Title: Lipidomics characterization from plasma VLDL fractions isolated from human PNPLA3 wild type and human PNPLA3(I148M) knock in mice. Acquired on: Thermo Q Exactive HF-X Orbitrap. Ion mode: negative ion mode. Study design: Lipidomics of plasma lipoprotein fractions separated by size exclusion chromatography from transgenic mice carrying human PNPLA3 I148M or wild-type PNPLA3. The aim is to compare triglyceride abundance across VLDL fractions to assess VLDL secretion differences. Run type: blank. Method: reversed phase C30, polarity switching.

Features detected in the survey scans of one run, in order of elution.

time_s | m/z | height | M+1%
4 | 224.8895 | 7.5e4 | -
14 | 248.9413 | 2.4e5 | -
18 | 383.0780 | 2.3e5 | -
18 | 209.0453 | 2.0e5 | -
18 | 313.0724 | 1.1e5 | -
22 | 225.8970 | 1.3e5 | -
22 | 215.8683 | 7.9e4 | -
22 | 246.8527 | 7.5e4 | -
25 | 224.8889 | 1.1e5 | -
26 | 248.9441 | 2.0e5 | -
29 | 394.8913 | 7.2e4 | -
30 | 239.9029 | 7.1e4 | -
32 | 224.8853 | 9.5e4 | -
34 | 225.8971 | 1.7e5 | -
34 | 303.9137 | 1.1e5 | -
34 | 249.2197 | 8.7e4 | -
37 | 249.0021 | 1.6e5 | -
37 | 446.7685 | 9.5e4 | -
37 | 269.9169 | 7.3e4 | -
39 | 214.8791 | 9.9e4 | -
40 | 274.9139 | 7.2e4 | -
43 | 224.8862 | 9.4e4 | -
46 | 359.9029 | 8.0e4 | -
47 | 401.0883 | 2.1e5 | -
47 | 209.0454 | 1.5e5 | -
47 | 313.0722 | 1.1e5 | -
53 | 447.8319 | 8.1e4 | -
54 | 227.9065 | 2.0e5 | -
54 | 303.9141 | 1.2e5 | -
54 | 225.8972 | 1.2e5 | -
54 | 362.8761 | 7.8e4 | -
54 | 444.7710 | 7.4e4 | -
55 | 225.9083 | 2.4e5 | -
55 | 445.8337 | 8.5e4 | -
55 | 299.9192 | 7.7e4 | -
56 | 267.9193 | 1.0e5 | -
57 | 358.0655 | 8.2e4 | -
58 | 248.9370 | 9.1e4 | -
59 | 249.0061 | 2.1e5 | -
59 | 409.1084 | 8.3e4 | -
60 | 574.8849 | 1.3e5 | -
60 | 794.9513 | 1.3e5 | -
60 | 472.9357 | 1.2e5 | -
60 | 394.9278 | 9.4e4 | -
60 | 514.9216 | 8.8e4 | -
60 | 458.8946 | 7.5e4 | -
60 | 316.9482 | 2.1e5 | -
60 | 384.9359 | 2.0e5 | -
60 | 570.8906 | 2.0e5 | -
60 | 620.8645 | 1.9e5 | -
60 | 588.9000 | 1.8e5 | -
60 | 520.9121 | 1.8e5 | -
60 | 584.9064 | 1.4e5 | -
60 | 306.1060 | 1.4e5 | -
60 | 222.9783 | 1.3e5 | -
60 | 552.8771 | 1.2e5 | -
60 | 452.9233 | 1.0e5 | -
60 | 550.9452 | 9.7e4 | -
60 | 331.9730 | 8.4e4 | -
60 | 346.9969 | 8.1e4 | -
60 | 472.9108 | 7.1e4 | -
62 | 656.8229 | 8.6e4 | -
62 | 1766.9476 | 8.1e4 | -
63 | 1366.9770 | 8.0e4 | -
65 | 246.9058 | 1.6e5 | -
65 | 244.9083 | 1.2e5 | -
66 | 239.0925 | 1.5e5 | -
68 | 211.0972 | 2.0e5 | -
69 | 466.9450 | 7.3e4 | -
71 | 242.1764 | 2.5e5 | -
71 | 594.9639 | 8.2e4 | -
71 | 249.9639 | 7.7e4 | -
72 | 295.0646 | 1.5e5 | -
73 | 224.8952 | 1.3e5 | -
73 | 258.1351 | 1.1e5 | -
74 | 644.9611 | 9.1e4 | -
76 | 230.9559 | 1.5e5 | -
77 | 225.0718 | 2.3e5 | -
77 | 213.0555 | 9.6e4 | -
78 | 1366.9785 | 7.8e4 | -
80 | 201.1130 | 1.6e5 | -
81 | 309.1713 | 1.9e5 | -
82 | 236.1056 | 1.6e5 | -
82 | 333.0773 | 1.1e5 | -
82 | 221.1545 | 9.9e4 | -
84 | 239.1291 | 1.0e5 | -
84 | 1766.9476 | 8.2e4 | -
86 | 248.9495 | 1.0e5 | -
87 | 523.1017 | 1.7e5 | -
87 | 249.0063 | 1.7e5 | -
87 | 394.8913 | 7.4e4 | -
88 | 409.1088 | 2.3e5 | 41
88 | 317.0824 | 1.0e5 | -
88 | 500.9068 | 7.6e4 | -
89 | 401.0883 | 1.7e5 | -
90 | 1633.9464 | 7.9e4 | -
90 | 282.0985 | 9.0e4 | -
92 | 224.8838 | 1.0e5 | -
93 | 226.8009 | 1.1e5 | -
93 | 1766.9493 | 1.1e5 | -
